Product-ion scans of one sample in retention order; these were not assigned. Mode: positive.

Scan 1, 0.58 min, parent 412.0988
130.0499 2
147.0767 2
148.0803 2
178.0537 8
196.0650 2
204.0336 6
222.0440 100
240.0546 49
264.0541 50
276.0539 39
282.0641 7
294.0646 5
306.0662 2
366.0877 5

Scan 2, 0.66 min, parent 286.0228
142.0867 8
155.0018 15
157.0172 5
168.9806 8
173.0122 29
175.0282 12
182.9967 10
186.9914 19
201.0072 26
205.0023 12
219.0183 40
237.0286 10
244.9969 91
263.0074 100

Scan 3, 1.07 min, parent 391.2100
76.0836 2
86.0970 2
149.0235 100
164.0107 2
164.1071 4
167.0338 4
194.0448 13
194.0822 2
229.1559 3
230.1385 14
257.9743 3
307.1640 24
355.1857 16
376.4600 2

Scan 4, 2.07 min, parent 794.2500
88.0889 4
137.0471 4
166.0499 17
181.0375 8
194.0446 23
196.0604 58
212.0555 9
224.0555 100
242.0653 46
395.7534 4
458.7603 4
499.1811 4
772.5234 7

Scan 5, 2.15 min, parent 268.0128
84.9599 100
102.9704 18
120.9808 6
165.0426 5
166.0340 1
209.0000 2
212.0226 2
214.0147 2
224.0228 6
240.0179 9
242.0335 2
250.0026 2
258.0284 6
268.0126 34

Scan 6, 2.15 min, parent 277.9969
84.9599 100
102.9703 19
120.9809 7
194.0123 1
210.0140 3
232.0970 3
240.0183 3
258.0285 2
268.0123 2
277.9968 8

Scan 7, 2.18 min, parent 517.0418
136.0393 100
165.0421 67
195.9698 65
209.9848 77
213.9802 26
224.9723 80
237.9802 18
238.9895 19
240.9673 26
256.9968 17
266.9822 88
272.9923 28
282.9769 17
300.9875 17

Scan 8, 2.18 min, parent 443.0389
84.9599 100
102.9705 15
120.9809 5
194.0122 10
208.9994 10
212.0232 10
224.0231 28
240.0182 23
242.0340 11
250.0020 10
258.0286 18
268.0127 15
277.9968 44
296.0070 46

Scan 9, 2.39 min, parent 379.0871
83.0103 13
95.0104 49
96.0183 46
97.0261 61
113.0209 44
114.0288 16
125.0210 35
127.0367 37
128.0443 21
139.0368 19
141.0522 57
157.0474 44
169.0473 100
379.0869 29

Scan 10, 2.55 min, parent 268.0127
84.9597 100
87.0441 2
101.0598 6
102.9703 18
120.9811 5
166.0338 4
172.0968 4
186.1124 9
189.0370 7
212.0397 7
240.0187 10
250.0028 2
258.0288 8
268.0124 39

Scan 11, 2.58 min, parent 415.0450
80.9481 1
84.9598 100
102.9703 17
120.9805 5
220.9356 1
240.0178 15
250.0011 6
258.0279 9
268.0125 83
285.9931 1
286.0230 31
291.0278 1

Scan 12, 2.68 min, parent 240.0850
85.0653 4
87.0441 92
158.0815 39
172.0970 100
240.0844 18

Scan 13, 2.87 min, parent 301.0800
113.9213 5
301.0785 100

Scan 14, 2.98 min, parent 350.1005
318.0736 60
319.0805 13
320.0873 22
350.1003 100

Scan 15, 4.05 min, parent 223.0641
135.0807 16
162.9516 17
174.9083 15
223.0641 100

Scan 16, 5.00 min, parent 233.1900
87.0440 11
88.0474 7
173.0996 6
217.1584 14
233.1899 100

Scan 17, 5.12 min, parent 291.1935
87.0442 22
101.0597 16
172.0969 47
186.1129 30
249.1848 45
291.1938 100

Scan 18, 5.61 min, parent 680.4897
327.0777 13
383.1407 34
439.2032 57
495.2657 100
551.3285 57
607.3914 59
663.4539 36

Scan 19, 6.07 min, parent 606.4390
189.1274 14
190.1228 25
217.1226 52
235.1318 15
258.1487 87
276.1594 100
308.1499 10
322.1644 55
335.2699 12
336.1804 42
336.2753 12
434.2892 80
494.4025 25
606.4376 77

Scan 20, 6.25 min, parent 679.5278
233.1288 6
234.1119 6
251.1389 8
279.1334 58
297.1448 7
307.2003 7
353.2080 20
391.2599 100
409.2700 22
465.3313 20
521.3992 27
567.4031 6
595.4671 14
679.5254 18

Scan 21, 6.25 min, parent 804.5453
81.0073 2
81.0702 3
86.0965 11
96.9026 2
146.9819 26
210.1910 3
530.2547 3
599.4996 4
621.4853 18
736.5333 100
745.4792 12
771.2166 3
780.1863 3
804.5530 8

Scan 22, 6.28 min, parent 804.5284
81.0699 2
86.0965 9
141.1726 2
146.9816 18
235.9652 2
237.8927 2
272.8083 2
500.9023 2
621.4816 13
736.5343 100
745.4786 6

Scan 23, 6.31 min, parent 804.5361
86.0962 9
101.0726 4
146.9818 37
287.8496 5
330.0231 6
485.1196 5
621.4818 28
736.5352 100
745.4779 17
785.4943 5

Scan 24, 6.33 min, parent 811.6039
244.1698 9
270.1494 9
288.1606 24
290.1757 10
298.1426 33
300.1607 9
316.1539 29
334.1655 24
338.1617 22
344.1495 10
362.1606 77
380.1702 100
436.2329 34
492.2965 10

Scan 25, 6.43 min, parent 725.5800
169.0494 15
202.1229 7
218.1538 7
230.1171 17
244.1323 21
246.1483 34
248.1270 7
290.1388 20
294.1021 7
294.1328 100
312.1449 30
318.1344 6
336.1451 38
392.2065 7

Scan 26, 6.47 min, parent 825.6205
242.1539 27
243.1378 4
244.1697 4
260.1638 19
261.1476 10
270.1488 23
288.1595 34
298.1438 5
306.1690 28
316.1545 20
334.1647 88
352.1760 100
447.3441 3
605.0495 3

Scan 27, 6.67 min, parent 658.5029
108.8836 1
134.8645 1
153.0909 2
181.0867 1
207.0638 1
225.0760 4
226.0789 1
227.0924 12
297.2040 2
304.1165 1
322.1243 1
434.2494 8
546.3761 19
658.5023 100

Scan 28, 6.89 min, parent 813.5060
104.9925 7
158.9214 4
160.9819 5
411.2292 4
438.1214 4
486.0620 5
533.2706 17
557.2733 29
648.6481 4
813.5105 100

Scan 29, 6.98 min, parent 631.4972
306.1254 9
362.1886 23
418.2512 41
474.2548 4
474.3131 100
530.3769 57
586.4395 54
631.4954 3

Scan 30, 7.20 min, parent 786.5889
80.9313 5
134.9339 5
153.0725 6
162.1010 6
183.7992 5
184.0734 21
384.9502 6
539.5975 6
562.3369 8
674.4633 12
786.5862 100

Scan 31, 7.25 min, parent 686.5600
123.0807 11
151.0755 21
167.0700 3
169.0494 33
169.0862 12
179.0712 5
195.0651 27
197.0816 24
223.0607 26
241.0707 100
259.0821 6
297.1331 21
315.1445 12
398.8952 3

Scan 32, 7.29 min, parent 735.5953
134.9816 12
205.1340 11
226.9528 8
233.1288 25
251.1402 14
279.1337 73
297.1450 23
335.2696 13
391.2595 100
409.2698 47
521.3955 77
539.4037 9
623.4981 13
735.5928 9

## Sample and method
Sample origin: Zea mays
Mass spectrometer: Q-Exactive
Preparation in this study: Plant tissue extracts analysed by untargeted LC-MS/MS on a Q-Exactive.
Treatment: uninoculated control
Material: root
Time: time point T4
Dataset: Corn Time Laps II
Tags: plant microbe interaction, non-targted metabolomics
